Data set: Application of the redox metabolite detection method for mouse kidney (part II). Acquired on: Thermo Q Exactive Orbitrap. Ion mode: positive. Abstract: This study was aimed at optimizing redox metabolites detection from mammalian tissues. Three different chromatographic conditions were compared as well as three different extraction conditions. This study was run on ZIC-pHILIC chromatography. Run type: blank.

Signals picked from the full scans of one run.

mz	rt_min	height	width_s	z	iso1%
419.894	14.00	2.6e4	14	-	-
183.065	14.00	2.5e4	15	-	-
166.097	14.00	2.4e4	27	-	-
334.873	14.02	3.3e4	13	-	-
189.123	14.02	3.2e4	162	-	-
155.982	14.02	3.1e4	17	-	-
488.358	14.02	3.1e4	15	-	-
121.040	14.02	2.9e4	69	-	-
247.226	14.02	2.3e4	6	-	-
288.253	14.02	2.2e4	11	-	-
103.955	14.02	2.1e4	8	-	-
229.191	14.02	1.9e4	10	-	-
239.127	14.05	3.3e4	97	-	-
148.025	14.05	2.9e4	47	-	-
412.850	14.05	2.9e4	38	-	-
221.117	14.05	2.7e4	10	-	-
352.937	14.05	2.4e4	48	-	-
173.153	14.05	2.4e4	7	-	-
208.133	14.05	2.2e4	10	-	-
145.122	14.05	1.9e4	7	-	-
438.378	14.05	1.8e4	12	-	-
359.196	14.07	2.9e4	49	-	-
200.201	14.07	2.7e4	6	-	-
125.107	14.07	2.7e4	27	-	-
237.169	14.10	2.4e4	10	-	-
408.272	14.10	2.2e4	11	-	-
117.066	14.10	1.9e4	15	-	-
313.175	14.12	3.2e4	106	-	-
453.902	14.12	3.2e4	27	-	-
257.247	14.12	2.0e4	9	-	-
218.138	14.12	1.9e4	7	-	-
118.068	14.15	3.3e4	65	-	-
343.295	14.15	3.0e4	19	-	-
344.227	14.15	2.5e4	43	-	-
122.060	14.15	2.3e4	27	-	-
380.900	14.15	1.9e4	22	-	-
290.268	14.17	3.1e4	54	-	-
198.949	14.17	2.6e4	24	-	-
439.220	14.17	2.5e4	13	-	-
154.123	14.20	2.8e4	73	-	-
250.178	14.20	2.5e4	16	-	-
685.202	14.20	2.3e4	18	-	-
184.144	14.20	2.3e4	15	-	-
217.191	14.20	2.3e4	10	-	-
125.060	14.20	2.2e4	13	-	-
256.165	14.20	1.9e4	13	-	-
128.070	14.22	3.3e4	103	-	-
378.875	14.22	2.8e4	16	-	-
251.046	14.22	2.4e4	21	-	-
158.986	14.22	2.4e4	13	-	-
137.096	14.22	2.1e4	17	-	-
125.038	14.25	3.0e4	18	-	-
142.086	14.25	2.7e4	37	-	-
236.164	14.25	2.7e4	12	-	-
155.070	14.25	1.8e4	12	-	-
283.165	14.27	3.0e4	44	-	-
210.112	14.27	2.8e4	53	-	-
308.279	14.27	2.7e4	27	-	-
312.228	14.27	2.5e4	18	-	-
367.295	14.27	2.1e4	10	-	-
234.134	14.30	2.8e4	188	-	-
229.216	14.30	2.3e4	24	-	-
112.095	14.30	2.0e4	30	-	-
224.185	14.32	2.7e4	78	-	-
213.185	14.32	2.7e4	40	-	-
196.105	14.32	2.6e4	29	-	-
576.410	14.32	2.3e4	13	-	-
175.112	14.32	2.3e4	25	-	-
150.027	14.32	2.3e4	34	-	-
317.172	14.32	2.3e4	12	-	-
179.990	14.32	2.2e4	15	-	-
262.143	14.35	3.4e4	253	-	-
208.133	14.35	2.4e4	25	-	-
116.053	14.35	2.1e4	13	-	-
188.941	14.35	1.9e4	18	-	-
221.931	14.37	3.2e4	33	-	-
153.138	14.37	3.1e4	117	-	-
124.041	14.37	2.8e4	40	-	-
131.162	14.37	2.8e4	48	-	-
111.117	14.37	2.6e4	31	-	-
243.936	14.37	2.6e4	15	-	-
330.336	14.37	2.5e4	34	-	-
166.097	14.37	2.5e4	45	-	-
200.201	14.37	2.3e4	21	-	-
303.902	14.37	2.3e4	19	-	-
187.133	14.37	1.8e4	19	-	-
300.201	14.40	3.2e4	308	-	-
74.060	14.40	3.2e4	34	-	-
173.165	14.40	2.9e4	79	-	-
121.065	14.40	2.8e4	76	-	-
140.107	14.40	2.4e4	27	-	-
173.153	14.40	2.3e4	27	-	-
191.128	14.40	2.3e4	27	-	-
195.138	14.40	2.1e4	22	-	-
292.908	14.42	2.4e4	31	-	-
181.122	14.45	3.2e4	359	-	-
266.955	14.45	2.4e4	24	-	-
198.160	14.45	2.3e4	37	-	-
199.144	14.45	2.2e4	9	-	-
278.202	14.45	1.9e4	10	-	-
550.217	14.47	3.3e4	144	-	-
332.999	14.47	3.2e4	100	-	-
224.164	14.47	2.3e4	24	-	-
572.487	14.47	2.3e4	9	-	-
123.080	14.47	2.2e4	40	-	-
223.169	14.47	1.9e4	10	-	-
165.091	14.50	3.2e4	294	-	-
178.872	14.50	2.9e4	70	-	-
196.882	14.50	2.7e4	18	-	-
193.159	14.50	2.4e4	40	-	-
216.123	14.50	2.4e4	13	-	-
217.191	14.50	2.3e4	21	-	-
105.954	14.50	1.9e4	12	-	-
200.863	14.52	2.9e4	51	-	-
576.410	14.52	2.4e4	7	-	-
121.076	14.52	2.2e4	10	-	-
236.875	14.55	3.2e4	87	-	-
217.107	14.55	3.1e4	12	-	-
759.220	14.55	2.6e4	16	-	-
254.211	14.57	2.4e4	27	-	-
130.050	14.57	2.4e4	37	-	-
216.160	14.57	2.1e4	10	-	-
198.950	14.57	1.8e4	12	-	-
124.112	14.60	3.3e4	202	-	-
262.866	14.60	3.0e4	75	-	-
191.111	14.60	2.5e4	42	-	-
256.165	14.62	2.6e4	27	-	-
221.117	14.62	1.9e4	13	-	-
252.123	14.65	2.8e4	64	-	-
174.112	14.70	3.0e4	52	-	-
144.102	14.70	2.1e4	21	-	-
142.939	14.70	1.9e4	18	-	-
227.200	14.70	1.9e4	13	-	-
204.087	14.72	2.9e4	66	-	-
243.206	14.72	2.7e4	58	-	-
257.247	14.72	2.5e4	15	-	-
217.107	14.72	2.4e4	12	-	-
409.183	14.75	2.9e4	67	-	-
241.906	14.75	2.5e4	46	-	-
111.117	14.75	2.3e4	12	-	-
242.879	14.75	2.2e4	39	-	-
174.149	14.75	1.9e4	9	-	-
465.377	14.77	2.3e4	31	-	-
112.112	14.77	2.2e4	19	-	-
280.899	14.77	2.1e4	22	-	-
477.222	14.77	1.7e4	13	-	-
125.038	14.80	2.5e4	78	-	-
187.133	14.80	2.2e4	22	-	-
122.060	14.80	2.0e4	16	-	-
204.159	14.80	1.9e4	7	-	-
195.974	14.82	2.7e4	39	-	-
317.191	14.82	2.6e4	16	-	-
203.143	14.82	2.6e4	138	-	-
300.923	14.82	2.5e4	9	-	-
122.096	14.82	2.2e4	21	-	-
158.986	14.82	2.2e4	18	-	-
221.074	14.82	1.9e4	16	-	-
405.299	14.85	3.4e4	127	-	-
283.165	14.85	2.7e4	42	-	-
242.175	14.85	2.5e4	36	-	-
173.153	14.85	2.5e4	10	-	-
195.138	14.85	2.3e4	13	-	-
219.983	14.85	2.3e4	7	-	-
195.088	14.85	2.1e4	30	-	-
164.092	14.85	1.9e4	9	-	-
444.848	14.85	1.6e4	7	-	-
327.078	14.87	2.9e4	61	-	-
171.959	14.87	2.3e4	40	-	-
75.093	14.87	2.3e4	22	-	-
362.868	14.87	2.2e4	18	-	-
402.883	14.87	2.0e4	10	-	-
391.960	14.92	3.1e4	25	-	-
758.220	14.92	3.0e4	111	-	-
148.025	14.92	2.7e4	42	-	-
272.258	14.92	2.6e4	6	-	-
367.295	14.92	2.4e4	19	-	-
535.264	14.92	2.3e4	18	-	-
221.931	14.95	2.6e4	46	-	-
196.105	14.95	2.1e4	10	-	-
296.918	14.97	2.9e4	52	-	-
137.096	14.97	2.6e4	82	-	-
140.107	14.97	2.2e4	18	-	-
306.300	14.97	2.1e4	18	-	-
288.253	14.97	1.8e4	21	-	-
305.251	14.99	2.5e4	19	-	-
224.164	14.99	2.4e4	13	-	-
312.228	14.99	2.2e4	24	-	-
444.817	15.02	2.1e4	12	-	-
121.966	15.04	2.6e4	58	-	-
375.925	15.07	2.8e4	13	-	-
318.938	15.07	2.6e4	13	-	-
124.041	15.07	2.5e4	22	-	-
221.074	15.07	2.4e4	63	-	-
173.117	15.07	2.4e4	27	-	-
150.027	15.07	2.3e4	13	-	-
159.157	15.07	2.2e4	30	-	-
685.202	15.09	3.1e4	127	-	-
234.967	15.09	1.8e4	9	-	-
196.882	15.12	2.4e4	30	-	-
165.055	15.14	3.3e4	184	-	-
